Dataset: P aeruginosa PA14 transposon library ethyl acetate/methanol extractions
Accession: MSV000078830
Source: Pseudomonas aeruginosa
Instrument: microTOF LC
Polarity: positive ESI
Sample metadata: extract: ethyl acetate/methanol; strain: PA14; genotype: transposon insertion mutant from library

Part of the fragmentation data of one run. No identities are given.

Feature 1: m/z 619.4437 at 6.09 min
m/z 545.4852, 81 | 520.1948, 81 | 439.2933, 63 | 393.3875, 78 | 360.1756, 88 | 359.1481, 100 | 335.1854, 97 | 323.3537, 100 | 316.1165, 81 | 309.2077, 88 | 279.1320, 81 | 266.1248, 75 | 240.1022, 91 | 210.9697, 91 | 198.0908, 72

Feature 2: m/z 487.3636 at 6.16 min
m/z 487.3620, 100 | 439.3607, 11 | 432.2022, 5 | 318.1146, 6 | 247.1461, 5 | 172.0169, 8 | 158.9897, 5 | 105.0648, 8

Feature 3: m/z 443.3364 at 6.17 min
m/z 443.3317, 100 | 441.3614, 8 | 441.2633, 10 | 422.8188, 5 | 421.0905, 5 | 384.1759, 6 | 365.0554, 5 | 325.3171, 6 | 323.0333, 5 | 311.2986, 8 | 309.2642, 5 | 292.1339, 5 | 259.0809, 5 | 228.9752, 6 | 227.0983, 6 | 217.0776, 6 | 213.1523, 8 | 136.0752, 6

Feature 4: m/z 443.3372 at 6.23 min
m/z 443.3345, 100 | 441.3136, 5 | 441.1931, 8 | 424.3932, 4 | 341.3168, 4 | 332.2284, 7 | 271.9380, 8 | 230.1148, 7 | 226.0621, 7 | 183.0994, 5 | 181.1640, 9 | 177.1203, 7 | 110.0755, 6

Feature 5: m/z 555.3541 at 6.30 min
m/z 555.3490, 100 | 518.1185, 12 | 496.1155, 9 | 427.3921, 7 | 410.2953, 12 | 409.2873, 72 | 385.1384, 9 | 358.1796, 9 | 357.1917, 47 | 355.2093, 12 | 341.1754, 6 | 337.2193, 7 | 299.3132, 13 | 280.2942, 8 | 267.0930, 7 | 256.2365, 10 | 239.1612, 28 | 232.1399, 9 | 229.1584, 8 | 221.1345, 8 | 212.1287, 10 | 211.1273, 16 | 188.0485, 8 | 187.0483, 15 | 169.0408, 10 | 149.1332, 9 | 140.0746, 14 | 101.0724, 8

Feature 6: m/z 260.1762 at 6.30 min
m/z 260.1728, 100 | 246.1550, 10 | 245.1719, 21 | 244.1639, 14 | 235.0820, 8 | 229.1488, 8 | 204.1017, 10 | 201.1016, 9 | 188.0747, 11 | 176.0663, 19 | 175.0647, 84 | 147.0674, 12 | 146.0609, 21 | 133.0511, 13 | 132.0824, 13 | 130.0683, 10 | 84.0373, 13

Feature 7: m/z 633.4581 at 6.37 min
m/z 633.4536, 100 | 613.3503, 12 | 597.4636, 9 | 547.2899, 8 | 540.4077, 7 | 467.0949, 10 | 460.1914, 7 | 406.2354, 10 | 365.1292, 11 | 332.1826, 13 | 320.2106, 16 | 311.1733, 9 | 292.0909, 13 | 261.1375, 8 | 235.1413, 7 | 177.1121, 10

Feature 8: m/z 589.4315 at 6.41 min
m/z 589.4227, 100 | 535.3217, 5 | 532.0527, 10 | 385.7519, 5 | 302.2429, 8 | 297.2549, 7 | 276.0422, 6 | 244.1592, 5 | 227.0600, 5

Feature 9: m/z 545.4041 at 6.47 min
m/z 545.4065, 100 | 427.2082, 6 | 415.1867, 6 | 395.4772, 9 | 358.2556, 6 | 349.1794, 5 | 343.1685, 9 | 313.1551, 5 | 300.1964, 7 | 288.2038, 7 | 266.1462, 8 | 249.1344, 7 | 245.0965, 5 | 217.1530, 7 | 204.0565, 6 | 185.1147, 7 | 181.1555, 8 | 158.9979, 6 | 118.0319, 9

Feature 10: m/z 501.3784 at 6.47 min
m/z 501.3716, 100 | 499.3680, 14 | 463.2863, 6 | 451.1971, 9 | 413.3964, 6 | 348.2645, 8 | 341.2112, 6 | 305.1533, 12 | 260.2007, 9 | 215.1756, 9 | 169.1367, 9

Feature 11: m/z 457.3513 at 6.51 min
m/z 396.3520, 85 | 369.2201, 68 | 342.1770, 56 | 313.2225, 100 | 283.2367, 62 | 283.1080, 82 | 270.1855, 88 | 249.0940, 77 | 235.1604, 59 | 193.0461, 56 | 147.0390, 100 | 123.1057, 85

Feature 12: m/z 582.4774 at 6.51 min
m/z 582.4707, 10 | 565.0106, 7 | 479.1975, 4 | 437.3190, 9 | 370.3600, 11 | 369.3530, 19 | 368.3490, 100 | 362.3811, 5 | 355.2696, 5 | 352.1648, 5 | 328.3206, 6 | 312.2884, 13 | 311.2973, 42 | 261.0751, 6 | 255.1461, 8 | 229.1489, 5 | 208.2109, 5 | 174.1301, 7 | 151.1483, 5 | 129.1034, 8 | 123.1127, 11 | 121.0984, 5 | 115.0456, 10 | 103.0946, 4 | 102.0939, 5 | 84.0783, 12 | 81.0723, 6

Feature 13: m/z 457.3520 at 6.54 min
m/z 457.3485, 100 | 455.3214, 5 | 395.1848, 4 | 353.2416, 4 | 349.1564, 5 | 331.2063, 4 | 312.1288, 5 | 283.1255, 5 | 264.1425, 4 | 259.2550, 4 | 258.0454, 5 | 243.1340, 4 | 215.1284, 3 | 192.0022, 5 | 186.1303, 5 | 183.1078, 7 | 167.0868, 5 | 159.1020, 7 | 146.0589, 6

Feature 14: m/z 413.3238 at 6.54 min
m/z 413.3236, 100 | 396.3260, 5 | 371.2309, 10 | 363.9719, 6 | 352.2719, 8 | 340.2926, 6 | 311.1948, 7 | 309.2862, 7 | 214.1199, 5 | 213.0486, 7 | 181.0436, 6 | 112.0839, 5

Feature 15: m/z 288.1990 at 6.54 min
m/z 286.1829, 84 | 270.2165, 20 | 268.2085, 25 | 214.0826, 16 | 202.0850, 26 | 201.0764, 23 | 200.0604, 32 | 190.0904, 21 | 188.0770, 74 | 187.0584, 31 | 186.0554, 100 | 185.0709, 21 | 175.0599, 74 | 172.0752, 16 | 110.0687, 26

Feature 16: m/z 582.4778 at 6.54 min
m/z 529.3500, 10 | 524.3464, 7 | 452.1172, 15 | 382.3785, 8 | 369.3592, 26 | 368.3498, 100 | 328.3242, 11 | 313.1656, 8 | 311.2937, 24 | 302.1980, 8 | 295.1857, 8 | 294.1743, 8 | 293.1803, 8 | 279.1959, 12 | 243.2334, 9 | 239.1680, 5 | 227.1268, 14 | 193.1344, 8 | 162.1231, 14 | 128.1057, 13 | 123.1196, 17 | 102.0873, 11

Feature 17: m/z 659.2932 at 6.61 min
m/z 646.6075, 58 | 583.2662, 74 | 560.2941, 49 | 472.9260, 77 | 415.1739, 88 | 394.1029, 74 | 393.0727, 44 | 392.1759, 65 | 391.1794, 81 | 378.3023, 58 | 345.1670, 58 | 335.2447, 60 | 323.1886, 56 | 311.2856, 49 | 287.1660, 84 | 267.1143, 100 | 259.1593, 53 | 201.1533, 63 | 131.0737, 49

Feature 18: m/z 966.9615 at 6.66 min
m/z 677.2891, 7 | 661.4501, 7 | 661.2838, 14 | 660.2937, 40 | 659.2857, 93 | 642.3848, 10 | 640.3093, 7 | 639.3116, 19 | 638.3124, 39 | 637.3016, 100 | 621.9045, 8 | 582.2425, 32 | 581.2421, 82 | 558.9528, 10 | 526.1824, 29 | 525.1727, 35 | 393.0867, 22 | 337.0435, 10 | 336.9511, 7 | 328.2562, 10 | 327.2868, 7 | 326.2338, 7 | 260.9831, 10 | 227.0508, 9 | 187.1411, 8 | 172.9465, 10 | 155.0605, 7 | 131.0665, 10

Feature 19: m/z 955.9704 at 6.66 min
m/z 665.0037, 3 | 639.3219, 7 | 638.3095, 34 | 637.3044, 100 | 584.2326, 3 | 583.2701, 3 | 582.9465, 3 | 582.2514, 32 | 581.2414, 68 | 527.1691, 5 | 526.2106, 3 | 525.1733, 25 | 525.0493, 3 | 470.2136, 5 | 469.1066, 4 | 397.1655, 4 | 395.1103, 3 | 394.0916, 12 | 393.0771, 21 | 369.1720, 5 | 337.0242, 22 | 322.2442, 4 | 318.2488, 5 | 316.2249, 5 | 305.1760, 3 | 189.1520, 6 | 164.0611, 4 | 147.1145, 5

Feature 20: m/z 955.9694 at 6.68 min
m/z 877.8559, 9 | 863.1872, 6 | 659.3151, 8 | 639.3224, 20 | 638.3198, 22 | 637.2991, 100 | 606.8956, 6 | 591.4962, 6 | 582.2488, 26 | 581.2415, 53 | 567.2111, 9 | 526.1709, 8 | 525.1785, 28 | 469.1156, 18 | 445.3544, 7 | 393.0820, 12 | 337.0241, 16 | 327.1255, 7 | 326.1693, 7 | 319.2648, 8 | 317.1726, 6 | 316.2312, 13 | 316.1292, 6 | 315.2264, 14 | 283.1194, 9 | 239.0358, 7 | 216.1495, 7 | 147.1126, 8

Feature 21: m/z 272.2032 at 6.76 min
m/z 272.2001, 100 | 270.1853, 23 | 185.0855, 7 | 184.0744, 29 | 172.0802, 30 | 160.0766, 9 | 159.0653, 14 | 105.0714, 25

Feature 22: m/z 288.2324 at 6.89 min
m/z 286.1810, 41 | 286.0975, 8 | 274.2129, 20 | 273.2068, 88 | 272.2028, 100 | 259.1888, 6 | 258.1881, 27 | 256.1728, 12 | 247.1464, 10 | 245.1806, 7 | 244.1593, 6 | 232.1791, 6 | 231.1661, 10 | 230.1507, 18 | 225.1528, 6 | 216.1303, 8 | 202.0926, 6 | 198.0913, 14 | 189.0728, 6 | 188.0662, 17 | 187.0624, 12 | 186.0597, 27 | 177.0695, 6 | 175.0684, 27 | 172.0923, 6 | 160.0363, 9 | 158.0548, 13 | 146.0547, 8

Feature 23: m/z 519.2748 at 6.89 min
m/z 517.4052, 39 | 516.3846, 67 | 516.2519, 39 | 515.3820, 45 | 515.2579, 30 | 505.1008, 22 | 498.1912, 22 | 466.3232, 23 | 463.2726, 23 | 463.1765, 33 | 446.4438, 26 | 419.2487, 52 | 398.2962, 21 | 364.1746, 24 | 363.3285, 22 | 363.1637, 100 | 311.1505, 34 | 307.1046, 32 | 275.0478, 23 | 252.0571, 23 | 251.0416, 78 | 248.1193, 24 | 246.0654, 24 | 245.2262, 20 | 228.1178, 22 | 175.0229, 21 | 171.1071, 24 | 124.0765, 24

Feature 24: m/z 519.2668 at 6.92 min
m/z 519.2612, 100 | 517.3771, 2 | 517.2675, 2 | 516.5929, 3 | 516.3972, 2 | 516.2622, 2 | 479.3090, 2 | 454.3975, 2 | 449.1815, 1 | 443.2572, 2 | 420.2314, 2 | 419.2327, 3 | 401.2907, 1 | 364.1676, 4 | 363.1753, 11 | 325.1154, 2 | 321.1115, 2 | 309.1072, 1 | 308.1072, 2 | 307.1027, 5 | 261.1574, 2 | 257.0024, 2 | 255.1664, 1 | 251.0482, 7 | 243.1273, 3 | 177.1626, 2 | 160.9405, 1 | 145.1054, 2

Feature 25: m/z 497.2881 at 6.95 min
m/z 497.2834, 100 | 495.3089, 5 | 494.8285, 3 | 494.5604, 6 | 467.2311, 4 | 459.2196, 4 | 443.2299, 5 | 442.2106, 4 | 441.2139, 23 | 405.3867, 5 | 397.4562, 6 | 395.2609, 4 | 311.2848, 6 | 309.3087, 4 | 309.1069, 6 | 303.2516, 5 | 295.1591, 5 | 288.1923, 5 | 285.1920, 5 | 266.7283, 6 | 246.8754, 5 | 140.0518, 5 | 107.0866, 7 | 81.0665, 7

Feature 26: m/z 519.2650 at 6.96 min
m/z 519.2610, 100 | 517.3875, 11 | 503.2392, 9 | 473.3684, 6 | 418.2566, 7 | 370.2982, 7 | 364.1689, 14 | 363.1754, 22 | 362.3442, 7 | 328.2318, 9 | 308.1133, 18 | 297.1006, 10 | 269.0547, 7 | 252.1511, 9 | 252.0499, 11 | 251.0491, 16 | 199.1509, 7 | 198.2345, 6 | 181.0780, 7 | 141.0947, 11

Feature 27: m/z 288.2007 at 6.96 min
m/z 286.1801, 100 | 272.2110, 20 | 258.1888, 21 | 241.0712, 16 | 231.1964, 23 | 230.1145, 17 | 202.0850, 18 | 200.0604, 20 | 198.0999, 16 | 192.0552, 18 | 189.0636, 21 | 188.0684, 76 | 187.0620, 22 | 186.0565, 93 | 184.1183, 16 | 183.0647, 21 | 182.1001, 16 | 176.0634, 32 | 175.0616, 98 | 174.0541, 14 | 172.0752, 22 | 159.0663, 21 | 148.0764, 16 | 147.0675, 41 | 146.0589, 16 | 130.0682, 20

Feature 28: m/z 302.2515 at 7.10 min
m/z 300.2233, 46 | 287.2215, 87 | 286.3449, 25 | 286.2108, 100 | 272.2223, 22 | 259.1934, 40 | 245.1757, 22 | 240.2306, 21 | 237.9539, 35 | 231.1599, 26 | 230.1531, 63 | 215.0909, 21 | 203.1283, 27 | 198.0908, 21 | 147.0620, 21 | 109.0945, 21 | 91.0552, 25

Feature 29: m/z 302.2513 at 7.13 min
m/z 300.2402, 3 | 288.2223, 9 | 287.2226, 19 | 286.2141, 100 | 286.0864, 5 | 272.1985, 17 | 272.1270, 5 | 259.1937, 6 | 245.1759, 5 | 240.2309, 4 | 231.1691, 8 | 230.1505, 8 | 216.1675, 7 | 200.0786, 4 | 186.0783, 5 | 175.0564, 7 | 174.0879, 14 | 133.0658, 4

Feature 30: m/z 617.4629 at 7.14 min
m/z 617.4604, 100 | 615.3077, 6 | 577.3798, 7 | 454.3973, 6 | 423.1989, 8 | 411.2343, 10 | 292.1774, 7 | 261.1471, 8 | 254.1593, 9 | 233.1218, 7 | 207.1361, 8 | 122.1034, 12 | 116.0801, 10

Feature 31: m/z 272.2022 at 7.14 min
m/z 272.2021, 100 | 270.1844, 16 | 188.0434, 8 | 186.0957, 9 | 185.0868, 30 | 184.0751, 51 | 183.0734, 8 | 176.0614, 6 | 175.0564, 11 | 172.0769, 13 | 159.0679, 47 | 158.0587, 9 | 145.0516, 9 | 134.0529, 8

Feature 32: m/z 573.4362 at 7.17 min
m/z 573.4285, 100 | 571.4752, 3 | 570.5080, 4 | 482.4817, 4 | 419.3785, 3 | 392.7559, 5 | 386.1859, 5 | 289.1779, 5 | 276.2749, 5 | 267.1762, 4 | 242.9851, 4 | 193.1876, 4 | 120.0833, 5

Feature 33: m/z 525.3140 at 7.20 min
m/z 523.5868, 47 | 523.4134, 41 | 522.5882, 17 | 506.4475, 18 | 487.0146, 21 | 485.3703, 16 | 484.3737, 16 | 483.4063, 21 | 481.2704, 41 | 459.3565, 27 | 410.3687, 27 | 405.2586, 18 | 371.1698, 25 | 342.1532, 17 | 337.2076, 27 | 314.1706, 23 | 276.1135, 55 | 275.1149, 100 | 270.1853, 26 | 260.1694, 39 | 247.1660, 23 | 236.0505, 27 | 230.1533, 18 | 229.1560, 44 | 217.1338, 22 | 171.1318, 22 | 161.0537, 26

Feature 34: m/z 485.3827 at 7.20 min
m/z 485.3776, 100 | 483.3901, 3 | 483.2522, 4 | 482.4085, 3 | 482.2998, 5 | 467.4213, 5 | 415.3030, 3 | 413.1754, 4 | 367.2995, 3 | 355.2453, 5 | 348.2164, 4 | 343.2270, 5 | 331.1718, 4 | 301.2792, 3 | 289.0913, 3 | 281.1592, 3 | 277.2187, 4 | 273.1479, 4 | 253.1847, 3 | 230.0469, 5 | 215.1472, 4 | 207.1178, 5 | 153.0900, 3

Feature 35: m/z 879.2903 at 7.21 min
m/z 474.0994, 8 | 473.0990, 47 | 472.1045, 27 | 471.1029, 100 | 286.0331, 3 | 173.1166, 3 | 172.1154, 28 | 116.0534, 8

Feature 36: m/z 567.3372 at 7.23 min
m/z 567.3358, 84 | 525.3104, 15 | 512.2592, 32 | 511.2637, 100 | 499.9845, 10 | 456.1975, 8 | 453.4157, 10 | 421.3388, 8 | 383.1786, 16 | 364.4013, 8 | 364.2594, 8 | 363.2668, 80 | 347.1847, 10 | 308.3343, 11 | 307.2035, 18 | 298.1563, 9 | 292.1305, 9 | 291.1178, 22 | 282.2718, 8 | 251.1529, 14 | 236.1190, 11 | 233.0549, 9 | 219.1736, 24 | 211.1458, 9 | 182.0743, 8 | 176.0782, 8 | 157.1026, 14 | 124.0905, 8

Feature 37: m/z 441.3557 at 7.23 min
m/z 441.3521, 100 | 439.3120, 6 | 438.5153, 7 | 425.2073, 8 | 424.3928, 7 | 402.2743, 11 | 401.2969, 5 | 399.2884, 5 | 380.3995, 5 | 371.1943, 6 | 346.3514, 7 | 342.0942, 5 | 273.1057, 5 | 267.1762, 6 | 233.1606, 5 | 218.9691, 10 | 217.0493, 6 | 214.2039, 9 | 165.0908, 7 | 109.1012, 5 | 102.1260, 5

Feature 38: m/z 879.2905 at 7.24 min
m/z 475.0897, 4 | 474.1080, 11 | 473.1007, 53 | 472.1012, 26 | 471.1039, 100 | 395.1670, 3 | 288.0344, 4 | 286.0350, 12 | 268.0312, 4 | 215.1472, 3 | 173.1136, 6 | 172.1146, 23 | 116.0526, 12

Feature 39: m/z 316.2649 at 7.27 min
m/z 316.2650, 100 | 314.2166, 19 | 301.2378, 8 | 300.2300, 21 | 300.0961, 4 | 296.3316, 5 | 286.2044, 13 | 273.1561, 4 | 261.0539, 5 | 260.0662, 6 | 259.1829, 6 | 245.1736, 6 | 230.1626, 5 | 202.0905, 3 | 198.1189, 4 | 188.0719, 4 | 186.0519, 4 | 175.0587, 10 | 174.0571, 4 | 173.0798, 3 | 161.0696, 3 | 154.0059, 4 | 148.0995, 3 | 147.0696, 3 | 121.0560, 4 | 119.0864, 3 | 111.1142, 5 | 107.0404, 5

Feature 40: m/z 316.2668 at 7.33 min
m/z 314.2155, 36 | 302.2331, 19 | 301.2384, 88 | 300.2328, 100 | 298.2007, 8 | 286.2195, 27 | 277.2295, 10 | 265.0346, 8 | 260.1960, 8 | 260.0598, 14 | 259.1825, 10 | 256.2265, 9 | 246.1752, 9 | 245.1744, 13 | 230.1531, 18 | 227.1656, 8 | 213.1420, 9 | 201.0717, 8 | 189.0763, 16 | 188.0719, 15 | 186.0683, 8 | 175.0619, 25 | 174.0560, 23 | 152.8851, 10 | 147.1086, 9 | 146.0509, 9 | 128.0525, 8 | 86.1008, 8

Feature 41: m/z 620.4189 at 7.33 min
m/z 620.4101, 100 | 618.4368, 4 | 617.4639, 5 | 580.0635, 4 | 579.4496, 3 | 572.5505, 4 | 516.4518, 5 | 500.3129, 4 | 499.7428, 6 | 499.3582, 3 | 472.4128, 4 | 445.3802, 3 | 401.2526, 4 | 377.1993, 3 | 375.2089, 3 | 366.3719, 5 | 346.3044, 4 | 333.3098, 3 | 283.1724, 4 | 260.1624, 7 | 245.1362, 3 | 229.1489, 5 | 195.1062, 3 | 175.0987, 5 | 174.0460, 6 | 161.1105, 5 | 133.0880, 5 | 95.0828, 5

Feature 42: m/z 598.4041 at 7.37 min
m/z 598.3965, 100 | 596.4754, 8 | 596.3092, 7 | 584.4153, 9 | 578.3446, 10 | 552.6993, 8 | 527.3867, 7 | 524.2734, 10 | 518.2923, 13 | 484.3314, 7 | 482.4815, 8 | 477.4405, 7 | 462.3940, 9 | 421.2209, 8 | 414.3940, 10 | 371.1670, 13 | 332.9021, 7 | 317.1714, 9 | 312.3315, 7 | 299.2688, 7 | 281.0949, 10 | 263.1180, 13 | 247.0757, 8 | 220.2159, 7 | 213.1603, 7 | 186.0869, 7 | 161.1264, 8 | 89.0471, 10

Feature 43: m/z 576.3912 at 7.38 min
m/z 574.4195, 62 | 573.5092, 100 | 564.6160, 57 | 552.3847, 67 | 529.3500, 50 | 506.4041, 71 | 463.4500, 48 | 462.4625, 60 | 430.3882, 69 | 429.3574, 48 | 426.3645, 50 | 379.4179, 69 | 374.3692, 76 | 327.2741, 67 | 317.2055, 48 | 251.1400, 50 | 244.0194, 69 | 231.1793, 52 | 231.0921, 55 | 227.2037, 57 | 223.1578, 60 | 188.1008, 57 | 178.1139, 57 | 177.1092, 79 | 148.0376, 57 | 140.0669, 62 | 135.1176, 67 | 89.0592, 67

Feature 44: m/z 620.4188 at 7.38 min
m/z 620.4107, 14 | 617.4529, 11 | 617.3328, 11 | 566.2581, 11 | 565.2503, 30 | 511.1868, 11 | 510.1802, 40 | 509.1820, 96 | 467.7548, 13 | 453.1164, 50 | 398.0664, 11 | 335.1706, 26 | 321.0199, 16 | 297.1188, 11 | 280.1126, 19 | 279.1147, 100 | 272.2120, 41 | 271.2034, 46 | 243.1738, 14 | 227.0415, 11 | 223.0510, 78 | 221.0300, 11 | 215.1461, 18 | 187.1056, 11 | 166.0832, 10 | 111.9355, 12 | 100.9518, 11 | 89.0532, 11

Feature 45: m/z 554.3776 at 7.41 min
m/z 552.6384, 53 | 552.4003, 24 | 551.6335, 100 | 551.3378, 34 | 550.6344, 27 | 483.3925, 28 | 482.3000, 18 | 441.3269, 17 | 425.2207, 17 | 421.2344, 20 | 413.2663, 20 | 407.4045, 17 | 389.2523, 17 | 344.1843, 27 | 332.1702, 16 | 326.2144, 32 | 307.1046, 17 | 299.3463, 21 | 293.3116, 16 | 287.1872, 16 | 286.1890, 19 | 229.1585, 17 | 177.1117, 25 | 166.0834, 31 | 163.1149, 23 | 149.0243, 50 | 124.1261, 17 | 120.0834, 20

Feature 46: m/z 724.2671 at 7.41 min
m/z 722.3600, 24 | 721.3522, 39 | 685.4399, 13 | 685.2276, 38 | 684.2399, 38 | 683.2308, 100 | 669.1998, 10 | 668.1921, 7 | 667.1948, 8 | 627.1423, 7 | 561.2744, 8 | 554.3645, 8 | 495.4061, 7 | 449.1004, 8 | 417.0846, 7 | 416.1219, 7 | 399.0785, 13 | 393.2894, 8 | 381.0589, 6 | 353.2729, 7 | 339.3413, 6 | 336.2486, 8 | 286.1727, 6 | 260.1653, 6 | 254.1187, 6 | 219.1580, 10 | 205.0316, 11 | 129.0527, 9

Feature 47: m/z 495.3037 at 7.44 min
m/z 493.3930, 82 | 492.2474, 76 | 478.4860, 82 | 470.3228, 58 | 452.3887, 100 | 451.3048, 64 | 324.1569, 73 | 263.1078, 76 | 241.0021, 64 | 229.8054, 58 | 181.0781, 91 | 151.1482, 79

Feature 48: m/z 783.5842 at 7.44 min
m/z 747.4414, 4 | 481.3485, 5 | 474.3204, 5 | 473.2857, 5 | 469.2452, 6 | 439.2805, 4 | 423.2776, 4 | 418.3199, 5 | 417.3059, 6 | 414.2701, 27 | 413.2649, 100 | 394.3005, 19 | 393.2967, 71 | 392.2762, 5 | 391.2817, 26 | 353.2899, 4 | 338.2032, 5 | 322.1975, 4 | 307.0987, 5 | 302.1429, 5 | 301.1336, 7 | 286.1834, 8 | 279.1536, 6 | 272.1902, 6 | 218.1306, 5 | 188.9937, 6 | 150.0922, 5 | 104.0806, 6

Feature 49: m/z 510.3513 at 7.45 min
m/z 510.3440, 100 | 508.3502, 7 | 505.5587, 10 | 472.3709, 7 | 467.3556, 6 | 466.1988, 7 | 444.1567, 8 | 436.3996, 6 | 422.4257, 6 | 413.2533, 11 | 393.1984, 9 | 369.2077, 6 | 343.2625, 6 | 331.1834, 9 | 327.3436, 7 | 313.1434, 9 | 299.2360, 7 | 283.1829, 6 | 260.1490, 8 | 245.1061, 8 | 239.1750, 6 | 231.0535, 6 | 218.0647, 7 | 204.1472, 9 | 198.0462, 6 | 172.1121, 7 | 132.1044, 7 | 109.0613, 9

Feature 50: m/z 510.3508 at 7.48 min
m/z 508.5877, 34 | 508.3104, 56 | 507.3055, 45 | 507.1656, 44 | 471.1065, 31 | 458.4559, 40 | 430.2964, 36 | 424.7743, 36 | 396.3649, 32 | 394.2865, 34 | 391.3052, 42 | 379.1952, 34 | 378.1922, 42 | 368.3512, 40 | 366.7504, 44 | 340.3286, 40 | 320.3128, 32 | 291.2197, 40 | 268.0316, 37 | 267.2183, 45 | 266.0630, 39 | 239.1555, 50 | 229.1587, 34 | 172.1152, 100 | 149.1334, 34 | 136.1051, 42 | 116.0528, 48 | 106.0735, 40

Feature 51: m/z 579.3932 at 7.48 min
m/z 579.3854, 100 | 577.3905, 18 | 576.8946, 11 | 576.5231, 8 | 535.1890, 7 | 501.8969, 8 | 481.2371, 7 | 447.2521, 7 | 434.4714, 7 | 378.4012, 7 | 347.1828, 6 | 325.2829, 12 | 323.2054, 8 | 322.1978, 6 | 321.2300, 8 | 320.3128, 9 | 315.1207, 8 | 308.3012, 8 | 299.2914, 11 | 292.8427, 7 | 292.3084, 9 | 282.1841, 6 | 281.1730, 15 | 231.0247, 8 | 178.0887, 7 | 163.1721, 10 | 130.1557, 7 | 129.1107, 7
